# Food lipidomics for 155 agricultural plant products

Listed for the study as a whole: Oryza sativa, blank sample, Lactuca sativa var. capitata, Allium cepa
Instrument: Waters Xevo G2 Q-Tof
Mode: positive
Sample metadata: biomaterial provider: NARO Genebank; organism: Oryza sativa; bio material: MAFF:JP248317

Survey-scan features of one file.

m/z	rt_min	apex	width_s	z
734.674	9.93	6.4e2	8	-
983.850	9.94	1.8e3	5	-
399.343	9.94	1.1e3	29	-
985.874	9.94	9.2e2	6	-
139.049	9.94	7.0e2	3	-
207.161	9.94	6.8e2	15	-
1027.898	9.96	9.7e2	3	-
229.196	9.96	7.9e2	4	-
193.142	9.97	7.6e2	36	-
205.089	9.97	6.1e2	13	-
999.893	9.98	1.2e3	8	1
970.876	9.98	1.2e3	7	-
428.378	9.98	7.5e2	5	-
384.366	9.98	7.5e2	7	-
129.103	9.99	1.4e3	35	-
399.350	10.00	9.4e2	4	-
371.317	10.00	8.6e2	19	-
420.316	10.00	1.3e3	5	-
151.098	10.00	9.5e2	5	-
449.337	10.00	8.6e2	24	-
902.808	10.03	1.8e3	11	-
171.149	10.03	1.6e3	3	-
874.769	10.03	1.1e3	6	-
395.365	10.03	1.1e3	5	-
905.816	10.03	1.0e3	6	-
900.815	10.03	9.8e2	6	-
723.675	10.03	7.8e2	7	-
185.119	10.03	7.2e2	24	-
427.379	10.04	1.8e3	29	-
695.649	10.04	7.5e2	7	-
167.106	10.04	6.7e2	20	-
227.125	10.05	8.5e2	8	-
901.798	10.05	8.4e2	16	-
111.088	10.05	6.0e2	4	-
211.134	10.08	7.2e2	13	-
188.957	10.09	1.4e3	13	-
723.686	10.09	1.3e3	7	-
907.703	10.11	1.4e3	6	-
929.772	10.11	1.1e3	6	-
1037.955	10.11	7.3e2	8	-
722.678	10.13	1.5e3	10	-
1023.929	10.13	1.5e3	9	1
955.793	10.17	8.9e2	11	-
962.886	10.17	8.6e2	12	-
1002.905	10.20	1.8e3	14	-
1062.954	10.20	1.2e3	9	1
1049.963	10.20	1.2e3	10	-
371.314	10.20	7.4e2	13	-
1048.942	10.23	1.5e3	9	-
902.820	10.23	1.1e3	10	1
1049.932	10.23	1.0e3	10	-
933.698	10.26	1.3e3	9	1
956.809	10.26	7.6e2	5	-
338.335	10.27	1.1e3	14	-
267.146	10.27	7.9e2	9	-
898.779	10.29	7.0e2	11	-
190.959	10.32	1.4e3	59	-
1029.911	10.32	1.2e3	8	1
1074.943	10.32	1.1e3	8	-
171.150	10.32	1.1e3	55	-
1014.907	10.32	8.0e2	8	-
972.890	10.33	2.0e3	6	-
1074.965	10.33	9.1e2	6	1
965.840	10.34	1.4e3	8	-
972.920	10.34	6.8e2	8	-
156.114	10.34	6.3e2	8	-
169.088	10.36	1.2e3	10	-
251.184	10.37	1.7e3	20	-
980.802	10.37	1.4e3	4	-
188.955	10.37	1.2e3	5	-
183.102	10.38	8.9e2	15	-
371.320	10.38	8.6e2	6	-
972.873	10.38	8.4e2	17	-
157.086	10.38	6.1e2	5	-
188.958	10.39	1.3e3	7	-
413.272	10.39	9.1e2	6	-
260.144	10.39	7.5e2	7	-
151.102	10.39	7.4e2	4	-
399.345	10.40	1.2e3	31	-
898.763	10.40	8.9e2	5	-
169.084	10.41	1.4e3	4	-
251.189	10.43	1.4e3	3	-
371.310	10.43	1.0e3	5	-
450.341	10.43	6.9e2	6	-
193.143	10.44	9.3e2	22	-
116.107	10.44	6.3e2	4	-
850.762	10.45	1.2e3	4	-
874.787	10.45	6.7e2	13	-
898.779	10.45	6.0e2	8	-
1100.978	10.45	9.5e2	5	1
227.125	10.46	1.1e3	4	-
1060.012	10.46	6.0e2	5	-
114.091	10.46	6.0e2	8	-
1054.947	10.47	1.1e3	5	-
1056.942	10.47	6.2e2	4	-
948.854	10.48	6.0e2	6	-
998.903	10.49	1.6e3	5	-
1012.924	10.49	1.6e3	6	1
449.333	10.49	9.6e2	2	-
193.150	10.51	8.2e2	4	-
111.082	10.51	6.6e2	9	-
974.886	10.52	7.8e2	4	-
211.135	10.52	6.8e2	23	-
190.958	10.53	9.9e2	5	-
951.821	10.53	7.7e2	4	1
444.407	10.53	7.0e2	15	-
195.128	10.53	8.4e2	3	-
187.126	10.53	7.0e2	4	-
262.158	10.53	6.2e2	3	-
279.159	10.54	1.8e3	29	-
166.957	10.54	6.2e2	5	-
1014.917	10.55	1.2e3	4	-
449.339	10.55	8.4e2	18	-
190.962	10.56	1.3e3	13	-
193.139	10.56	8.2e2	7	-
179.126	10.56	7.2e2	5	-
169.122	10.56	7.0e2	5	-
1129.016	10.56	6.6e2	6	-
399.350	10.57	1.3e3	13	-
130.161	10.57	6.4e2	4	-
1181.010	10.57	6.3e2	6	-
279.164	10.58	1.4e3	4	-
1156.029	10.58	1.1e3	7	1
227.130	10.58	1.1e3	7	-
151.099	10.58	9.9e2	6	-
125.106	10.58	9.3e2	4	-
428.380	10.58	6.2e2	21	-
205.087	10.59	7.2e2	6	-
902.826	10.59	6.0e2	6	-
974.885	10.60	1.8e3	5	-
427.388	10.60	9.9e2	4	-
938.884	10.60	8.1e2	4	-
948.880	10.61	1.8e3	16	-
103.112	10.61	1.2e3	18	-
1181.045	10.61	8.6e2	9	-
948.898	10.62	2.0e3	6	-
955.806	10.62	1.9e3	6	1
1051.967	10.62	8.6e2	7	-
1010.918	10.63	1.0e3	5	1
1050.945	10.63	7.9e2	4	-
1155.033	10.63	7.0e2	7	-
1004.925	10.64	1.1e3	10	1
988.940	10.64	9.3e2	6	-
420.320	10.66	1.5e3	42	-
935.761	10.66	9.9e2	5	-
964.923	10.67	9.0e2	8	-
101.061	10.67	6.7e2	5	-
967.861	10.70	1.5e3	12	-
188.960	10.70	1.4e3	20	-
193.144	10.70	9.8e2	6	-
982.826	10.71	1.7e3	9	1
1077.989	10.71	9.7e2	9	1
128.110	10.73	8.6e2	3	-
876.802	10.73	6.5e2	7	-
1032.925	10.74	8.8e2	6	1
211.137	10.74	8.5e2	5	-
309.232	10.74	6.9e2	13	-
1031.937	10.75	1.6e3	7	-
371.315	10.75	1.2e3	23	1
1000.918	10.75	1.1e3	6	-
903.833	10.75	8.2e2	7	-
179.115	10.75	7.0e2	5	-
1003.944	10.78	1.3e3	10	-
1077.966	10.78	6.8e2	11	-
974.948	10.79	1.2e3	6	-
399.342	10.79	8.6e2	3	-
169.084	10.82	1.3e3	10	-
1030.947	10.82	1.2e3	10	-
190.959	10.82	1.0e3	15	-
922.883	10.82	6.0e2	8	1
1000.926	10.84	1.7e3	7	-
1056.949	10.84	1.4e3	7	1
1103.998	10.84	9.2e2	5	-
171.131	10.84	7.8e2	11	-
874.773	10.84	7.0e2	9	-
1015.954	10.85	7.3e2	6	-
877.812	10.85	6.9e2	12	-
987.773	10.86	7.7e2	6	-
193.148	10.88	1.0e3	15	-
449.348	10.90	6.4e2	10	-
237.170	10.91	7.4e2	6	-
990.940	10.91	6.7e2	2	-
167.037	10.91	1.4e3	4	-
902.803	10.91	6.1e2	8	-
413.268	10.91	6.0e2	8	-
950.916	10.93	1.2e3	5	-
981.842	10.93	7.2e2	3	-
1038.935	10.93	6.1e2	6	1
255.159	10.93	5.9e2	4	-
427.379	10.94	1.9e3	26	1
183.101	10.94	1.1e3	27	-
211.134	10.94	6.8e2	21	-
450.353	10.94	6.2e2	5	-
420.315	10.95	1.7e3	4	-
1157.024	10.95	1.1e3	4	-
979.863	10.95	8.1e2	3	-
416.363	10.95	6.0e2	7	-
1053.950	10.96	2.0e3	5	-
193.142	10.96	1.2e3	11	-
371.320	10.96	8.9e2	2	-
